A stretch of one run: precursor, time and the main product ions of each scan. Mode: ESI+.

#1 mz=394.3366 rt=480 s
above 30% of base peak: m/z 184.0734, 236.2380, 264.2687
10-30%: m/z 125.0003, 185.0749
below 10%: m/z 86.0984, 238.2519, 250.2531, 265.2732

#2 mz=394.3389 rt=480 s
above 30% of base peak: m/z 184.0738, 236.2381
10-30%: m/z 125.0011, 264.2700
below 10%: m/z 82.0709, 86.0980, 185.0766, 237.2385, 250.2547, 251.2590, 265.2699

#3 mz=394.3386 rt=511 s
above 30% of base peak: m/z 184.0734, 236.2372
10-30%: m/z 125.0005, 264.2689
below 10%: m/z 82.0660, 185.0760, 237.2422, 250.2524, 265.2751, 340.3636

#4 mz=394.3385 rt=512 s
above 30% of base peak: m/z 184.0738, 236.2370, 264.2684
10-30%: m/z 125.0014
below 10%: m/z 86.0980, 95.0864, 185.0765, 237.2404, 250.2511, 265.2739

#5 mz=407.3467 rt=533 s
above 30% of base peak: m/z 184.0732
10-30%: m/z 262.2538, 264.2665
below 10%: m/z 125.0015, 185.0794, 263.2608

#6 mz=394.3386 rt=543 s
above 30% of base peak: m/z 184.0735, 236.2379
10-30%: m/z 124.9994, 264.2673
below 10%: m/z 86.0987, 185.0745, 237.2371, 250.2528, 265.2722

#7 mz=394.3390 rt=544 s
above 30% of base peak: m/z 184.0727, 236.2377
10-30%: m/z 124.9998, 264.2695
below 10%: m/z 82.0655, 86.0977, 185.0774, 237.2414, 250.2522, 265.2716

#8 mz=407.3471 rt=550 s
above 30% of base peak: m/z 184.0735
10-30%: m/z 262.2526, 264.2698
below 10%: m/z 86.0989, 125.0021, 185.0757, 263.2569, 265.2718

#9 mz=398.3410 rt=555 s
above 30% of base peak: m/z 184.0736
10-30%: m/z 124.9991, 185.0760, 262.2525, 264.2701, 265.2750
below 10%: m/z 237.2382, 278.2863

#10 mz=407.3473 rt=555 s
above 30% of base peak: m/z 184.0737, 264.2679
10-30%: m/z 262.2553
below 10%: m/z 86.0978, 125.0005, 185.0791, 186.0775, 263.2576, 265.2747

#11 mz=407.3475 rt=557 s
above 30% of base peak: m/z 184.0734, 264.2683
10-30%: m/z 262.2539
below 10%: m/z 86.0972, 125.0001, 184.0287, 185.0793, 263.2563, 265.2729, 290.2884

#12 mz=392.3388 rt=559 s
above 30% of base peak: m/z 184.0734, 236.2376
10-30%: m/z 124.9998, 264.2696
below 10%: m/z 82.0683, 86.0982, 185.0783, 237.2409, 250.2516, 265.2680, 278.2885

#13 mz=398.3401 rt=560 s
above 30% of base peak: m/z 184.0745
10-30%: m/z 125.0010, 262.2511, 264.2704, 278.2835
below 10%: m/z 98.9853, 236.2344, 237.2395, 266.2822

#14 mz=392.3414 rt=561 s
above 30% of base peak: m/z 184.0736, 236.2382
10-30%: m/z 125.0009, 264.2684
below 10%: m/z 86.0971, 185.0768, 237.2408, 250.2523, 251.2575, 265.2758, 278.2769, 368.3900

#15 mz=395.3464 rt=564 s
above 30% of base peak: m/z 184.0738
10-30%: m/z 236.2377, 264.2676
below 10%: m/z 86.0982, 124.9986, 185.0758, 237.2420, 250.2521, 264.2347, 265.2720, 368.3879

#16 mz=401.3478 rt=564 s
above 30% of base peak: m/z 184.0729, 278.2849
10-30%: m/z 124.9992, 264.2702
below 10%: m/z 185.0787, 262.2553, 263.2543, 265.2728, 279.2875

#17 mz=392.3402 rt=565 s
above 30% of base peak: m/z 184.0735, 236.2367
10-30%: m/z 124.9988, 264.2683
below 10%: m/z 86.1000, 185.0752, 237.2392, 250.2542, 265.2733, 278.2821

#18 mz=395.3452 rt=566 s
above 30% of base peak: m/z 184.0733
10-30%: m/z 124.9999, 236.2372, 264.2678
below 10%: m/z 86.0977, 185.0785, 237.2439, 250.2543, 264.2268, 265.2715, 278.2827

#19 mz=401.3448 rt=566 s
above 30% of base peak: m/z 184.0734, 278.2842
10-30%: m/z 125.0008, 264.2699, 279.2889
below 10%: m/z 265.2715, 399.3053

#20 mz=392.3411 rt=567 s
above 30% of base peak: m/z 184.0737, 236.2372
10-30%: m/z 125.0017, 264.2697
below 10%: m/z 86.0978, 104.1082, 185.0780, 237.2419, 250.2542, 265.2726, 278.2837, 279.2894

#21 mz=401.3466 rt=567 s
above 30% of base peak: m/z 184.0732, 278.2844
10-30%: m/z 264.2711
below 10%: m/z 86.0993, 125.0001, 166.0656, 185.0732, 262.2621, 265.2694, 279.2872, 340.3595, 399.3010

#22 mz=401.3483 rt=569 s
above 30% of base peak: m/z 184.0734, 278.2840
10-30%: m/z 125.0003, 264.2706
below 10%: m/z 86.0973, 185.0760, 263.2556, 265.2700, 279.2859

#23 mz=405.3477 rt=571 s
above 30% of base peak: m/z 184.0735, 264.2676
10-30%: m/z 262.2554
below 10%: m/z 86.0995, 124.9977, 185.0787, 263.2595, 265.2657

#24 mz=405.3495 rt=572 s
above 30% of base peak: m/z 184.0724
10-30%: m/z 262.2545, 264.2683
below 10%: m/z 124.9997, 185.0787, 265.2695, 278.2846, 279.2831

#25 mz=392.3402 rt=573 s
above 30% of base peak: m/z 184.0737
10-30%: m/z 125.0006, 236.2380, 264.2694, 278.2794
below 10%: m/z 86.0971, 149.0261, 185.0783, 237.2377, 250.2554, 265.2703

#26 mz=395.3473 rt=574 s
above 30% of base peak: m/z 184.0732
10-30%: m/z 124.9995, 236.2384, 264.2689
below 10%: m/z 86.0968, 104.1079, 185.0777, 237.2405, 265.2728, 278.2843

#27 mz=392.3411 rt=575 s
above 30% of base peak: m/z 184.0739
10-30%: m/z 125.0010, 236.2380, 264.2708, 278.2846
below 10%: m/z 86.0982, 98.9848, 166.0628, 185.0791, 237.2381, 250.2545, 265.2739, 279.2908

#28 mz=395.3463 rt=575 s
above 30% of base peak: m/z 184.0735
10-30%: m/z 125.0016, 236.2372, 264.2660
below 10%: m/z 86.0965, 185.0761, 237.2410, 250.2512, 265.2695, 278.2788

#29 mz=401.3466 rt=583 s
above 30% of base peak: m/z 184.0735, 264.2687, 278.2850
10-30%: m/z 125.0003
below 10%: m/z 86.0978, 185.0753, 265.2743, 279.2872

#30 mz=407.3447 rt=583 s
above 30% of base peak: m/z 184.0736
10-30%: m/z 262.2558, 264.2711
below 10%: m/z 125.0003, 263.2527

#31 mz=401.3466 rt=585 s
above 30% of base peak: m/z 184.0737, 264.2682
10-30%: m/z 125.0001, 265.2716, 278.2835
below 10%: m/z 86.0976, 185.0759, 279.2860

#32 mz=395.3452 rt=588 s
above 30% of base peak: m/z 184.0736
10-30%: m/z 125.0003, 236.2367, 264.2688
below 10%: m/z 86.0980, 185.0762, 237.2386, 265.2700, 278.2825

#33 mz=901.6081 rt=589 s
above 30% of base peak: m/z 283.9986
10-30%: m/z 266.9939, 285.0004, 600.6089, 618.6201
below 10%: m/z 184.0728, 265.9856, 268.0023, 282.0045, 285.9987, 619.6222, 865.5952, 897.7509, 898.7479

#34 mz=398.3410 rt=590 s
above 30% of base peak: m/z 184.0732
10-30%: m/z 124.9993, 185.0774, 264.2691, 278.2826
below 10%: m/z 82.0671, 86.0981, 265.2733, 354.3744

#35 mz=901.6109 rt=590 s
above 30% of base peak: m/z 283.9987
10-30%: m/z 184.0733, 266.9959, 285.0021, 600.6071, 618.6188
below 10%: m/z 267.9976, 282.0035, 310.0150, 601.6113, 619.6136, 627.3516, 897.7492, 898.7532

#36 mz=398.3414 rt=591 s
above 30% of base peak: m/z 184.0736
10-30%: m/z 124.9996, 264.2687, 278.2855
below 10%: m/z 86.0970, 185.0768, 250.2522, 265.2688, 279.2922

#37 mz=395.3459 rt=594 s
above 30% of base peak: m/z 184.0730
10-30%: m/z 125.0007, 264.2687
below 10%: m/z 86.0974, 95.0863, 185.0784, 236.2359, 237.2421, 265.2729

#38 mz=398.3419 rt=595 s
above 30% of base peak: m/z 184.0733, 264.2688
10-30%: m/z 125.0000, 278.2855
below 10%: m/z 86.0979, 185.0754, 265.2739, 279.2864

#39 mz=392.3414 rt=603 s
above 30% of base peak: m/z 184.0740
10-30%: m/z 125.0010, 264.2683
below 10%: m/z 86.0980, 149.0250, 185.0772, 236.2392, 237.2436, 250.2486, 265.2713, 278.2863

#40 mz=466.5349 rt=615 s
above 30% of base peak: m/z 466.5361
below 10%: m/z 184.0662

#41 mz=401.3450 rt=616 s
above 30% of base peak: m/z 184.0735, 264.2686
10-30%: m/z 125.0001, 265.2722, 278.2845
below 10%: m/z 86.0976, 185.0765, 250.2545, 279.2910, 354.3709

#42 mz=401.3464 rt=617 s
above 30% of base peak: m/z 184.0734, 264.2688
10-30%: m/z 124.9995
below 10%: m/z 86.0983, 107.0860, 185.0757, 250.2528, 265.2703, 278.2839, 279.2882, 354.3773

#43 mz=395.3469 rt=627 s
above 30% of base peak: m/z 184.0738
10-30%: m/z 124.9993, 264.2665
below 10%: m/z 86.0983, 185.0758, 236.2391, 265.2705, 393.2106, 395.3493

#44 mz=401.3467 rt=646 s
above 30% of base peak: m/z 184.0743, 264.2694
10-30%: m/z 124.9993, 265.2718, 278.2848
below 10%: m/z 133.9718, 184.0353, 185.0728, 354.3704, 399.3077

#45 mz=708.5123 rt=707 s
above 30% of base peak: m/z 495.2673, 551.3310, 552.3340, 607.3922, 608.3954, 663.4515, 664.4628
10-30%: m/z 439.2089, 496.2660, 609.3962, 665.4640
below 10%: m/z 440.2049, 495.2112, 553.3407

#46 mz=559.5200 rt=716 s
above 30% of base peak: m/z 559.5184
below 10%: m/z 559.4180

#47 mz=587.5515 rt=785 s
above 30% of base peak: m/z 587.5494
below 10%: m/z 558.0233

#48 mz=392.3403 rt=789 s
above 30% of base peak: m/z 184.0729, 264.2694
10-30%: m/z 124.9988, 185.0778, 265.2718
below 10%: m/z 236.2338

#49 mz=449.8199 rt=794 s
above 30% of base peak: m/z 184.0742, 256.0032
10-30%: m/z 264.2683, 274.0146, 293.1543, 428.3050
below 10%: m/z 86.0971, 125.0007, 185.0750, 255.0064, 273.0187, 419.3073, 419.8030, 436.8084

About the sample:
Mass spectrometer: maXis
This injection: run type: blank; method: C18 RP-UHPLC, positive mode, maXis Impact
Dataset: GFOP - Food - Plate8 normalLQ
